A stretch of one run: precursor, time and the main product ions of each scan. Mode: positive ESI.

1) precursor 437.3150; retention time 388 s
[419.3294, 100%] [285.2210, 30%] [420.3305, 28%] [283.2069, 27%] [379.3016, 26%] [253.1929, 23%] [213.1645, 21%] [161.1362, 20%] [173.1325, 20%] [265.1933, 19%]

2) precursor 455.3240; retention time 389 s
[437.3462, 100%] [114.0909, 53%] [259.2065, 33%] [438.3392, 32%] [419.3335, 23%] [325.2759, 20%] [147.1150, 16%] [145.1029, 16%] [379.3038, 14%] [325.2617, 14%]

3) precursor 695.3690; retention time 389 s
[687.0272, 100%] [685.9974, 65%] [229.1077, 54%] [409.1979, 51%] [622.5147, 49%] [623.4742, 48%] [274.0663, 48%] [481.8982, 46%] [687.4993, 44%] [166.0963, 42%]

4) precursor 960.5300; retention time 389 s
[440.3604, 100%] [439.3576, 75%] [422.3487, 30%] [598.3821, 29%] [421.3474, 25%] [616.3926, 19%] [814.4745, 15%] [597.3763, 13%] [441.3646, 11%] [634.4072, 7%]

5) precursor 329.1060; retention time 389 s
[289.1905, 100%] [189.0693, 68%] [217.0830, 52%] [314.0764, 40%] [91.0563, 39%] [227.1799, 38%] [286.0814, 38%] [270.0643, 37%] [312.1276, 37%] [109.0697, 35%]

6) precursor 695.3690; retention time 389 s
[623.4883, 100%] [687.5101, 91%] [687.0262, 89%] [686.5137, 86%] [389.1907, 85%] [686.5413, 76%] [686.0050, 71%] [677.3400, 70%] [537.2709, 67%] [631.5057, 64%]

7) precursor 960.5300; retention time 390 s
[440.3596, 100%] [439.3571, 70%] [422.3500, 29%] [598.3807, 25%] [616.3908, 20%] [421.3456, 19%] [441.3617, 13%] [597.3813, 9%] [814.4676, 9%] [423.3539, 7%]

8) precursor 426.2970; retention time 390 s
[114.0929, 100%] [100.1124, 43%] [166.1246, 28%] [196.1685, 26%] [155.1279, 22%] [268.2209, 20%] [266.2213, 19%] [378.3138, 19%] [115.0971, 19%] [226.1957, 17%]

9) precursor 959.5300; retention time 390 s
[439.3564, 100%] [421.3462, 31%] [440.3606, 28%] [597.3768, 22%] [615.3896, 17%] [233.1913, 7%] [457.3668, 7%] [813.4611, 7%] [598.3834, 7%] [616.3956, 6%]

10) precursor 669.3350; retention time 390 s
[265.1183, 100%] [224.1648, 41%] [120.0811, 37%] [488.2745, 31%] [146.0603, 31%] [247.1082, 11%] [196.1702, 10%] [266.1219, 10%] [489.2781, 7%] [369.2187, 7%]

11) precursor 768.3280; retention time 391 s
[269.0926, 100%] [515.2286, 38%] [560.2510, 25%] [768.3367, 19%] [270.0966, 11%] [516.2352, 10%] [416.1617, 8%] [561.2538, 7%] [251.0821, 7%] [398.1488, 4%]

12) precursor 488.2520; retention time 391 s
[120.0810, 100%] [146.0599, 31%] [196.1677, 10%] [224.1631, 8%] [247.1063, 8%] [196.1783, 8%] [118.0655, 6%] [121.0831, 4%] [265.1175, 4%] [114.0910, 4%]

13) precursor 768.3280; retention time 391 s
[269.0920, 100%] [515.2292, 38%] [560.2506, 26%] [768.3364, 17%] [270.0952, 8%] [398.1494, 8%] [516.2264, 7%] [561.2557, 7%] [416.1620, 7%] [251.0787, 4%]

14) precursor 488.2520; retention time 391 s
[120.0816, 100%] [146.0578, 20%] [196.1719, 13%] [265.1167, 11%] [146.0653, 10%] [196.1636, 8%] [224.1649, 6%] [488.2582, 6%] [114.0948, 5%] [196.1800, 4%]

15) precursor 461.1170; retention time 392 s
[265.1071, 100%] [207.0655, 24%] [266.1120, 9%] [189.0549, 4%] [149.0278, 3%] [208.0689, 2%] [149.0197, 2%]

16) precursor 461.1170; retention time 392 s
[265.1071, 100%] [207.0656, 26%] [266.1110, 11%] [149.0229, 4%] [189.0538, 3%] [149.0306, 2%]

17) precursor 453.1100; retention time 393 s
[229.0485, 100%] [207.0659, 57%] [149.0240, 40%] [435.3286, 22%] [230.0545, 15%] [436.3293, 8%] [171.0054, 7%] [247.1774, 5%] [423.3352, 4%] [247.1611, 4%]

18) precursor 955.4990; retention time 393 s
[453.3358, 100%] [471.3474, 49%] [454.3408, 23%] [611.3584, 13%] [629.3709, 11%] [472.3531, 11%] [435.3257, 10%] [647.3867, 6%] [630.3758, 5%] [612.3657, 4%]

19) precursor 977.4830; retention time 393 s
[977.4713, 100%] [522.3402, 1%] [514.2214, 1%]

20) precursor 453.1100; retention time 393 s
[229.0486, 100%] [207.0665, 58%] [149.0219, 29%] [149.0302, 17%] [435.3257, 12%] [171.0029, 10%] [171.0117, 6%] [283.2099, 6%] [423.3297, 5%] [133.1040, 5%]

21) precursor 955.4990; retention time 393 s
[453.3366, 100%] [471.3475, 45%] [454.3416, 29%] [611.3600, 14%] [437.3406, 14%] [629.3701, 13%] [435.3235, 11%] [472.3510, 7%] [630.3698, 7%] [647.3763, 6%]

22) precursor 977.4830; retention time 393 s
[977.4727, 100%] [918.3870, 1%] [541.1625, 1%] [455.2757, 1%] [389.1347, 1%] [814.3658, 1%] [356.1888, 1%] [239.1588, 1%] [528.2372, 1%] [379.2646, 1%]

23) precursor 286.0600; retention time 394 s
[271.0661, 100%] [270.0583, 33%] [272.0710, 11%] [123.0932, 7%] [205.1712, 7%] [151.0090, 2%]

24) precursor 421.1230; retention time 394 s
[149.0247, 100%] [277.0695, 65%] [189.0564, 63%] [207.0630, 38%] [207.0734, 26%] [247.0957, 26%] [114.0896, 12%] [335.1130, 11%] [278.0858, 11%] [191.0692, 10%]

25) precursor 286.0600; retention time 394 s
[271.0660, 100%] [270.0607, 33%] [205.1718, 10%] [123.0930, 8%] [272.0668, 6%] [272.0766, 5%] [253.0576, 2%] [151.0105, 2%]

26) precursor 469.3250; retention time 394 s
[114.0922, 100%] [228.1596, 18%] [397.3110, 17%] [266.2171, 14%] [166.1235, 9%] [378.3156, 7%] [265.2338, 7%] [398.3117, 6%] [196.1656, 5%] [96.0809, 5%]

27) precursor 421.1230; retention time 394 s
[149.0246, 100%] [277.0729, 87%] [207.0668, 85%] [189.0559, 68%] [247.0961, 21%] [114.0924, 13%] [278.0766, 13%] [335.1140, 11%] [208.0705, 8%] [190.0556, 7%]

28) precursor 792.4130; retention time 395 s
[410.1708, 100%] [525.2344, 87%] [526.2385, 18%] [411.1737, 15%] [247.1070, 14%] [792.4220, 14%] [677.3561, 8%] [116.0714, 6%] [659.3448, 6%] [392.1627, 5%]

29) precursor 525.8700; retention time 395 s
[114.0917, 100%] [296.2440, 32%] [228.1611, 24%] [397.3073, 20%] [266.2115, 19%] [341.2469, 18%] [510.3895, 15%] [379.3004, 15%] [115.1011, 12%] [368.7837, 11%]

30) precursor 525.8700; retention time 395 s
[114.0923, 100%] [114.0986, 28%] [397.3059, 27%] [378.3141, 14%] [228.1592, 14%] [196.1717, 13%] [341.2477, 11%] [210.1514, 11%] [379.3032, 10%] [100.1156, 9%]

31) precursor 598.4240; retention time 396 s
[284.2230, 100%] [467.3484, 97%] [266.2128, 88%] [397.3071, 81%] [580.4311, 72%] [283.2390, 67%] [581.4394, 25%] [466.3635, 23%] [468.3535, 22%] [396.3259, 21%]

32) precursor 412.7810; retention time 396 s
[114.0915, 100%] [196.1697, 15%] [149.0221, 11%] [266.2134, 10%] [397.3022, 7%] [100.1132, 7%] [378.3177, 6%] [265.2304, 6%] [213.1979, 5%] [166.1197, 5%]

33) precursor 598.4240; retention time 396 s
[284.2246, 100%] [467.3502, 70%] [266.2120, 60%] [580.4346, 54%] [397.3074, 53%] [283.2383, 41%] [581.4370, 22%] [468.3525, 22%] [396.3241, 17%] [466.3668, 16%]

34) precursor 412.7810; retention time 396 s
[114.0915, 100%] [196.1692, 14%] [397.3111, 11%] [149.0239, 10%] [266.2123, 8%] [166.1219, 6%] [213.1964, 5%] [265.2305, 4%] [209.1656, 4%] [228.1596, 4%]

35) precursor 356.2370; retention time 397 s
[114.0911, 100%] [100.1123, 19%] [114.1010, 13%] [115.0952, 10%] [166.1225, 10%] [228.1587, 8%] [265.2313, 7%] [155.1267, 7%] [283.2453, 6%] [266.2171, 5%]

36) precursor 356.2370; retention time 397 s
[114.0922, 100%] [100.1117, 10%] [155.1295, 9%] [166.1241, 7%] [138.1266, 6%] [121.1053, 4%] [109.1066, 3%] [83.0863, 3%] [96.0809, 3%] [115.0999, 3%]

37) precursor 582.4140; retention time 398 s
[114.0931, 100%] [228.1592, 68%] [425.3235, 61%] [509.8987, 57%] [397.3088, 50%] [510.4034, 46%] [341.2429, 45%] [196.1727, 43%] [425.8237, 42%] [582.4204, 40%]

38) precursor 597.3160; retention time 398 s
[397.3058, 100%] [580.4340, 28%] [396.3246, 11%] [498.2666, 9%] [414.3352, 5%] [266.2144, 5%] [284.2216, 5%] [537.3080, 4%] [283.2384, 3%] [467.3528, 2%]

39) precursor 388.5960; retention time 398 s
[114.0918, 100%] [196.1680, 12%] [196.1789, 10%] [100.1123, 10%] [209.1656, 7%] [266.2193, 6%] [166.1250, 6%] [228.1613, 5%] [210.1523, 4%] [155.1302, 4%]

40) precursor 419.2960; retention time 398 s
[114.0912, 100%] [149.0234, 44%] [277.0713, 28%] [207.0639, 28%] [100.1133, 25%] [184.1691, 23%] [276.7289, 22%] [419.2992, 22%] [268.2179, 21%] [189.0519, 19%]

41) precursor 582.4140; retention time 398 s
[114.0929, 100%] [228.1595, 47%] [509.8983, 40%] [425.3292, 36%] [510.3896, 36%] [341.2408, 34%] [296.2464, 29%] [516.9034, 29%] [481.8644, 24%] [368.7848, 24%]

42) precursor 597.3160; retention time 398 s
[397.3055, 100%] [580.4309, 31%] [396.3219, 10%] [414.3336, 6%] [284.2242, 4%] [283.2366, 2%] [266.2116, 2%] [196.1708, 2%]

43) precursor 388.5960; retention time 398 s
[114.0919, 100%] [213.1967, 10%] [220.1805, 8%] [166.1234, 8%] [196.1743, 8%] [100.1117, 7%] [96.0837, 6%] [266.2128, 5%] [115.0939, 5%] [268.2136, 5%]

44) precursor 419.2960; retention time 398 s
[114.0914, 100%] [207.0674, 48%] [100.1128, 36%] [189.0565, 30%] [149.0232, 23%] [268.2212, 22%] [277.0697, 19%] [304.7596, 15%] [277.0902, 15%] [396.3368, 13%]

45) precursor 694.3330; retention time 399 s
[366.1659, 100%] [329.1866, 29%] [261.1239, 27%] [243.1125, 20%] [233.1295, 18%] [511.2185, 16%] [367.1718, 14%] [426.2435, 12%] [483.2267, 10%] [146.0605, 9%]

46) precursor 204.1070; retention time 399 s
[105.0345, 100%] [79.0549, 45%] [122.0609, 39%] [157.1015, 29%] [77.0394, 24%] [162.0501, 22%] [161.0424, 20%] [175.0588, 16%] [148.0367, 8%] [106.0385, 7%]

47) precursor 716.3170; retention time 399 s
[716.3267, 100%] [698.3078, 2%] [698.3345, 1%] [654.3296, 1%] [699.3229, 1%] [629.2885, 1%]

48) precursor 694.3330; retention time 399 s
[366.1662, 100%] [694.3434, 43%] [261.1239, 30%] [329.1866, 30%] [243.1123, 21%] [233.1293, 14%] [511.2174, 12%] [367.1696, 12%] [454.2012, 10%] [426.2376, 10%]

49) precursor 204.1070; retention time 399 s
[105.0338, 100%] [157.1005, 60%] [162.0500, 57%] [161.0419, 44%] [79.0543, 41%] [175.0587, 40%] [176.0666, 38%] [122.0618, 36%] [148.0350, 20%] [177.0737, 18%]

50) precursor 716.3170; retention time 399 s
[716.3258, 100%] [698.3211, 2%] [629.3027, 1%] [708.5056, 1%] [654.3248, 1%] [712.2711, 1%] [388.1533, 1%] [583.2808, 1%]

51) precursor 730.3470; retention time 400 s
[730.3553, 100%] [156.0767, 22%] [376.1613, 16%] [110.0715, 6%] [712.3447, 6%] [713.3475, 2%] [377.1643, 2%] [521.2144, 2%] [402.1413, 1%] [355.2015, 1%]

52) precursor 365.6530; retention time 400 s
[110.0715, 100%] [156.0769, 90%] [182.1537, 25%] [146.0603, 16%] [203.0814, 11%] [118.0649, 11%] [136.0768, 8%] [135.1167, 7%] [120.0809, 6%] [157.0793, 5%]

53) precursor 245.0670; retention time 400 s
[175.1361, 100%] [161.1273, 91%] [188.1013, 89%] [171.1181, 80%] [202.0745, 68%] [174.1286, 66%] [105.0337, 61%] [188.1380, 56%] [128.0655, 53%] [161.1154, 50%]

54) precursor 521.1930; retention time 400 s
[156.0766, 100%] [110.0719, 36%] [376.1628, 11%] [203.0817, 7%] [146.0619, 5%] [319.1415, 4%] [157.0837, 3%] [377.1632, 2%] [402.1475, 2%] [503.2075, 2%]

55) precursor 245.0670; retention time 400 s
[146.0952, 100%] [161.1236, 93%] [147.1079, 81%] [160.1172, 70%] [147.0108, 56%] [231.1123, 56%] [172.1218, 52%] [174.0936, 51%] [188.1079, 48%] [230.1870, 47%]

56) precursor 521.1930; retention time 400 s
[156.0771, 100%] [110.0714, 28%] [376.1635, 11%] [203.0828, 8%] [146.0574, 4%] [319.1433, 4%] [157.0779, 4%] [503.2045, 3%] [377.1678, 2%] [146.0652, 2%]

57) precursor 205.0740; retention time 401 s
[162.0496, 100%] [157.1014, 90%] [161.0429, 76%] [176.0653, 53%] [175.0578, 48%] [177.0743, 37%] [148.0349, 32%] [163.0559, 24%] [142.0779, 18%] [172.1244, 15%]

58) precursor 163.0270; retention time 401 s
[147.0265, 100%] [148.0341, 75%] [119.0860, 21%] [91.0539, 8%] [115.0550, 5%] [128.0616, 4%] [129.0677, 4%] [103.0557, 4%] [117.0691, 3%]

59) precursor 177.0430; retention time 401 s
[161.0425, 100%] [162.0497, 88%] [147.0269, 45%] [129.0709, 9%] [128.0611, 5%] [148.0302, 3%] [144.0969, 3%] [128.0677, 3%] [116.0663, 2%]

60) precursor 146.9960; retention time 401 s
[103.0552, 100%] [121.0113, 76%] [115.0543, 56%] [77.0391, 23%] [115.0626, 18%] [102.0495, 15%] [68.9788, 12%] [91.0567, 9%] [77.0463, 6%] [107.0792, 6%]

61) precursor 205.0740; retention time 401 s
[162.0504, 100%] [157.1016, 92%] [161.0430, 70%] [176.0649, 53%] [175.0579, 43%] [177.0749, 35%] [148.0346, 24%] [142.0796, 22%] [163.0569, 22%] [147.0261, 14%]

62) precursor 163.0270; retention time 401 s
[147.0266, 100%] [148.0335, 68%] [119.0866, 19%] [115.0546, 8%] [91.0540, 6%] [117.0695, 4%] [129.0744, 3%] [128.0610, 3%] [130.0797, 3%] [149.0405, 3%]

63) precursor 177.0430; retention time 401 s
[162.0494, 100%] [161.0427, 97%] [147.0267, 55%] [128.0624, 13%] [129.0674, 9%] [163.0488, 5%] [163.0574, 5%] [133.1026, 5%] [148.0294, 4%] [115.0559, 3%]

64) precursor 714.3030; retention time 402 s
[366.1656, 100%] [714.3131, 55%] [349.1547, 40%] [261.1234, 33%] [243.1134, 22%] [511.2187, 17%] [233.1287, 17%] [483.2245, 14%] [367.1695, 13%] [348.1559, 9%]

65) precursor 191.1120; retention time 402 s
[119.0864, 100%] [105.0707, 95%] [123.0831, 58%] [91.0556, 55%] [147.0825, 31%] [117.0686, 26%] [115.0540, 26%] [118.0769, 20%] [135.0794, 18%] [135.1188, 17%]

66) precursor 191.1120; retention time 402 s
[105.0695, 100%] [91.0540, 68%] [119.0865, 66%] [123.0812, 42%] [117.0703, 41%] [135.0813, 24%] [147.0850, 22%] [151.0569, 21%] [115.0527, 19%] [129.0687, 18%]

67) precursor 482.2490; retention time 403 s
[436.2663, 100%] [422.2508, 93%] [420.2731, 51%] [360.2524, 46%] [383.2034, 31%] [376.2465, 27%] [423.2567, 20%] [437.2708, 18%] [404.2421, 10%] [421.2762, 8%]

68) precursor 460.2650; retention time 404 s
[354.2672, 100%] [118.0858, 77%] [237.1850, 28%] [72.0812, 25%] [355.2693, 20%] [201.1647, 16%] [308.2567, 15%] [247.0974, 9%] [182.1536, 8%] [219.1762, 8%]

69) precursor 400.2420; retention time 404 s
[118.0859, 100%] [72.0826, 60%] [308.2618, 38%] [121.1020, 38%] [189.0573, 28%] [83.0856, 25%] [352.2455, 24%] [145.0982, 22%] [149.1420, 21%] [72.0882, 19%]

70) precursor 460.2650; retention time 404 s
[354.2623, 100%] [118.0937, 54%] [118.0853, 46%] [237.1877, 34%] [201.1588, 27%] [201.1694, 25%] [121.1073, 25%] [100.1122, 21%] [72.0823, 21%] [308.2664, 19%]

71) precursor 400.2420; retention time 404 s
[118.0868, 100%] [72.0833, 41%] [287.2172, 34%] [201.1605, 26%] [215.1095, 25%] [250.1230, 24%] [237.1834, 24%] [72.0889, 22%] [97.1047, 20%] [72.0769, 20%]

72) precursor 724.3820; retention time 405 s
[543.3165, 100%] [292.1292, 70%] [146.0603, 68%] [129.0665, 40%] [252.1966, 39%] [544.3232, 28%] [147.0769, 18%] [224.2018, 15%] [473.2041, 9%] [293.1337, 8%]

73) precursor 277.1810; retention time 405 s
[150.0922, 100%] [260.1624, 17%] [91.0561, 16%] [107.0926, 12%] [79.0552, 11%] [178.0841, 11%] [232.1777, 11%] [121.1060, 9%] [132.0843, 8%] [93.0739, 7%]

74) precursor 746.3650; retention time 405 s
[746.3724, 100%] [393.2486, 2%] [508.2849, 2%] [701.3495, 1%] [684.8209, 1%] [729.3339, 1%] [260.1787, 1%]

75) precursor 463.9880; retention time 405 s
[114.0916, 100%] [220.1837, 26%] [326.2825, 25%] [228.1666, 24%] [182.1535, 18%] [166.1306, 15%] [282.2510, 14%] [276.7313, 13%] [429.3363, 13%] [268.2124, 13%]

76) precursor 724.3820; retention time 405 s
[543.3167, 100%] [292.1295, 74%] [146.0605, 69%] [129.0660, 36%] [252.1959, 32%] [544.3223, 30%] [147.0764, 18%] [224.2013, 11%] [293.1323, 8%] [473.2087, 8%]

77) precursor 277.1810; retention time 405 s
[150.0896, 100%] [260.1686, 40%] [150.0983, 32%] [79.0556, 29%] [201.0461, 26%] [105.0693, 21%] [93.0692, 17%] [121.1040, 17%] [196.1347, 16%] [119.0876, 13%]

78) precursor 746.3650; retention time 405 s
[746.3726, 100%] [393.2486, 3%] [393.2690, 1%]

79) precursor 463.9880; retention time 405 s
[114.0935, 100%] [210.1470, 30%] [166.1274, 21%] [196.1768, 18%] [100.1091, 16%] [324.7582, 15%] [209.1655, 15%] [213.1971, 14%] [268.2144, 13%] [196.1660, 12%]

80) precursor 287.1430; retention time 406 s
[205.0946, 100%] [205.1036, 39%] [103.0581, 15%] [206.1055, 13%] [228.2336, 11%] [147.0832, 10%] [166.0608, 10%] [108.0924, 7%] [206.0955, 6%] [100.1150, 6%]

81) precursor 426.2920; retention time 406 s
[114.0919, 100%] [100.1114, 22%] [276.7227, 21%] [196.1702, 21%] [115.0980, 17%] [210.1510, 17%] [96.0859, 16%] [343.3163, 14%] [196.1840, 13%] [285.2527, 12%]

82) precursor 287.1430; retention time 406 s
[205.0954, 100%] [205.1033, 44%] [228.2400, 27%] [147.0848, 18%] [179.0979, 10%] [205.1156, 10%] [153.0982, 8%] [232.1221, 8%] [176.1388, 7%]

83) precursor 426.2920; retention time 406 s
[114.0938, 100%] [266.2165, 48%] [213.2014, 43%] [155.1447, 27%] [322.2516, 25%] [166.1233, 24%] [196.1714, 23%] [196.1623, 22%] [267.0796, 22%] [155.1316, 21%]

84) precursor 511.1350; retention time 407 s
[265.1074, 100%] [149.0238, 27%] [207.0655, 23%] [266.1112, 10%] [287.0902, 9%] [247.0606, 3%]

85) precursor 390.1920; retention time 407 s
[146.0610, 100%] [146.0542, 34%] [237.1216, 34%] [130.0877, 32%] [136.0759, 32%] [129.1022, 28%] [84.0850, 26%] [118.0708, 25%] [147.1143, 24%] [219.1110, 21%]

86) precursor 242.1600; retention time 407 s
[185.1206, 100%] [213.1511, 30%] [199.1357, 17%] [186.1250, 17%] [184.1120, 11%] [212.1420, 11%] [198.1309, 10%] [199.1450, 8%] [212.1510, 8%] [200.1366, 5%]

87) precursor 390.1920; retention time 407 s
[146.0601, 100%] [147.1071, 89%] [136.0773, 55%] [129.1033, 51%] [196.1731, 35%] [219.1151, 30%] [118.0679, 28%] [131.0894, 28%] [236.1016, 26%] [310.1778, 24%]

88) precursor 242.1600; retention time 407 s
[185.1199, 100%] [199.1346, 20%] [213.1531, 17%] [212.1440, 13%] [200.1429, 9%] [198.1264, 9%] [184.1105, 9%] [186.1253, 6%] [214.1550, 5%] [227.1628, 4%]

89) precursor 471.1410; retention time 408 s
[149.0238, 100%] [207.0659, 45%] [265.1085, 42%] [150.0296, 8%] [208.0663, 5%] [189.0592, 4%] [266.1121, 3%] [161.0652, 3%] [161.0577, 2%]

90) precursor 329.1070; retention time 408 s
[312.2158, 100%] [269.1186, 81%] [252.2149, 48%] [289.1554, 39%] [174.0645, 37%] [269.1077, 36%] [255.1252, 35%] [171.1172, 35%] [241.1516, 35%] [273.0860, 35%]

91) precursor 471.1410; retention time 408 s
[149.0235, 100%] [207.0664, 46%] [265.1076, 38%] [189.0565, 7%] [150.0289, 6%] [208.0740, 6%] [349.7884, 3%] [266.1083, 3%] [348.1674, 2%]

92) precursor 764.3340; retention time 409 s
[269.0920, 100%] [515.2290, 33%] [560.2509, 25%] [270.0958, 10%] [516.2341, 10%] [416.1603, 8%] [251.0824, 7%] [398.1493, 7%] [561.2549, 6%] [417.1633, 5%]

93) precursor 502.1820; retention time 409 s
[229.0468, 100%] [207.0675, 9%] [296.1487, 7%] [230.0514, 7%] [171.0039, 4%] [149.0206, 2%] [336.1821, 2%]

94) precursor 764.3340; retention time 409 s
[269.0920, 100%] [515.2292, 37%] [560.2485, 22%] [270.0950, 11%] [561.2512, 8%] [417.1562, 6%] [398.1487, 6%] [516.2328, 6%] [416.1601, 6%] [251.0830, 5%]

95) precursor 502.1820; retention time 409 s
[229.0475, 100%] [230.0531, 9%] [207.0628, 7%] [171.0062, 5%] [296.1440, 5%] [149.0231, 5%] [207.0730, 4%] [336.1833, 3%]

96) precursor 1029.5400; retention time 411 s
[423.3620, 100%] [424.3655, 27%] [581.3832, 21%] [527.3747, 12%] [405.3517, 11%] [883.4679, 9%] [599.3931, 9%] [582.3865, 7%] [884.4742, 4%] [600.4000, 4%]

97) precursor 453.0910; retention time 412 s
[207.0656, 100%] [265.1062, 65%] [229.0443, 49%] [149.0231, 46%] [229.0536, 37%] [171.0057, 12%] [208.0649, 10%] [114.0941, 9%] [230.0521, 8%] [230.0642, 8%]

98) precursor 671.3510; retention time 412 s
[265.1192, 100%] [226.1829, 42%] [146.0612, 31%] [490.2938, 28%] [120.0849, 26%] [266.1217, 15%] [345.2548, 9%] [120.0764, 8%] [491.2974, 7%] [371.2322, 6%]

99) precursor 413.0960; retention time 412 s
[297.0394, 100%] [149.0233, 59%] [189.0548, 41%] [355.0814, 23%] [207.0664, 14%] [298.0435, 13%] [190.0605, 4%] [356.0849, 4%] [150.0280, 3%] [281.0460, 2%]

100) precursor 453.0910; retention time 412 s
[207.0654, 100%] [229.0480, 80%] [265.1062, 50%] [149.0235, 42%] [171.0056, 14%] [208.0707, 13%] [265.1182, 11%] [230.0509, 7%] [266.1113, 5%] [230.0617, 4%]

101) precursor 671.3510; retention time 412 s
[265.1187, 100%] [120.0800, 35%] [226.1794, 31%] [671.3438, 24%] [146.0600, 15%] [490.2946, 13%] [266.1277, 12%] [491.2994, 11%] [198.1872, 11%] [232.1160, 7%]

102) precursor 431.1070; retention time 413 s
[149.0233, 100%] [207.0650, 84%] [297.0392, 34%] [265.1071, 19%] [189.0554, 17%] [355.0817, 14%] [208.0688, 9%] [150.0262, 5%] [298.0436, 3%] [266.1101, 2%]

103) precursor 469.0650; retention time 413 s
[201.0718, 100%] [364.1759, 47%] [114.0955, 39%] [207.0683, 35%] [184.1711, 34%] [187.0040, 31%] [265.1151, 31%] [135.0806, 31%] [149.1382, 29%] [201.0591, 29%]

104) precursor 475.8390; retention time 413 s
[114.0927, 100%] [418.0625, 29%] [196.1694, 25%] [228.1619, 19%] [268.2164, 19%] [220.1874, 17%] [100.1122, 16%] [313.7811, 16%] [254.2207, 14%] [268.7143, 14%]

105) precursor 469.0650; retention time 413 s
[201.0683, 100%] [135.0826, 51%] [114.0961, 42%] [149.0260, 36%] [114.0893, 32%] [120.0889, 32%] [207.0654, 28%] [172.0918, 25%] [115.0802, 21%] [213.2000, 20%]

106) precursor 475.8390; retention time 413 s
[114.0902, 100%] [210.1497, 26%] [209.1650, 23%] [166.1292, 21%] [227.1833, 21%] [100.1111, 20%] [296.7564, 20%] [196.1708, 20%] [229.0538, 19%] [279.2098, 18%]

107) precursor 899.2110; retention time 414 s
[899.2071, 100%] [469.0767, 11%] [469.0958, 7%] [470.1017, 4%] [881.1961, 2%] [631.8293, 2%] [411.0556, 2%] [882.2052, 1%] [470.0797, 1%] [411.0323, 1%]

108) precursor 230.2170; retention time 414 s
[212.2419, 100%] [212.2316, 97%] [134.0970, 77%] [102.9687, 76%] [71.0851, 54%] [144.0896, 53%] [213.2385, 50%] [131.0952, 44%] [159.0987, 38%] [119.0864, 35%]

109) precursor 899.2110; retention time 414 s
[899.2078, 100%] [469.0877, 23%] [469.0719, 8%] [352.9915, 4%] [441.6885, 3%] [882.1976, 2%] [470.0818, 2%] [881.3765, 2%] [469.1881, 2%] [411.0372, 2%]

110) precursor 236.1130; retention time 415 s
[221.1196, 100%] [220.1147, 13%] [222.1223, 10%] [222.1339, 5%] [208.1131, 4%] [206.0974, 2%]

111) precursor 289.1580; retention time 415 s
[171.0789, 100%] [161.0731, 18%] [91.0588, 18%] [143.0837, 16%] [239.1211, 15%] [272.2679, 15%] [115.0608, 14%] [128.0633, 14%] [147.0472, 12%] [153.0271, 12%]

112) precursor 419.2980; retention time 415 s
[114.0913, 100%] [210.1482, 58%] [196.1745, 54%] [100.1159, 46%] [197.1763, 36%] [266.2128, 36%] [182.1590, 31%] [88.1124, 31%] [96.0821, 27%] [341.2367, 25%]

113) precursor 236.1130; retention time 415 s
[221.1202, 100%] [222.1266, 15%] [220.1159, 11%] [208.1136, 3%] [208.1222, 3%] [208.1049, 3%] [220.1063, 3%] [206.0952, 2%] [207.1058, 2%]

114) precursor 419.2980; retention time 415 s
[114.0919, 100%] [100.1123, 86%] [196.1700, 71%] [166.1203, 59%] [209.1691, 51%] [97.0720, 38%] [370.3372, 33%] [370.3525, 30%] [266.2097, 30%] [220.1796, 28%]

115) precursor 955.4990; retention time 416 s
[453.3373, 100%] [435.3258, 82%] [471.3445, 24%] [436.3277, 21%] [611.3699, 14%] [629.3788, 13%] [163.0618, 13%] [417.3208, 12%] [454.3419, 12%] [593.3473, 12%]

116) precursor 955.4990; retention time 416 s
[453.3380, 100%] [435.3249, 69%] [454.3464, 32%] [471.3536, 28%] [647.3843, 19%] [436.3274, 16%] [611.3556, 16%] [629.3807, 12%] [417.3138, 12%] [612.3768, 9%]

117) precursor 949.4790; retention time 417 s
[721.3539, 100%] [722.3585, 36%] [949.4748, 11%]

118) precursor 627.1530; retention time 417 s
[229.0457, 100%] [413.1194, 75%] [207.0663, 68%] [265.1035, 66%] [383.2506, 64%] [609.1506, 51%] [460.0960, 45%] [414.1255, 39%] [566.3349, 37%] [457.2279, 36%]

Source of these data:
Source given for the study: cover crops
Study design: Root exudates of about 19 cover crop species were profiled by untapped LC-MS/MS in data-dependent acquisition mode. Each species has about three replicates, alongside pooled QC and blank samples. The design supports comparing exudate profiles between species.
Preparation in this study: Root exudates analyzed by UPLC coupled to Xevo G2-XS Q-TOF mass spectrometer in fast DDA mode.
Run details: material: root exudate
Data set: CoverCrop RootExudates LCMS/MS DDA
Keywords: cover crops
Repository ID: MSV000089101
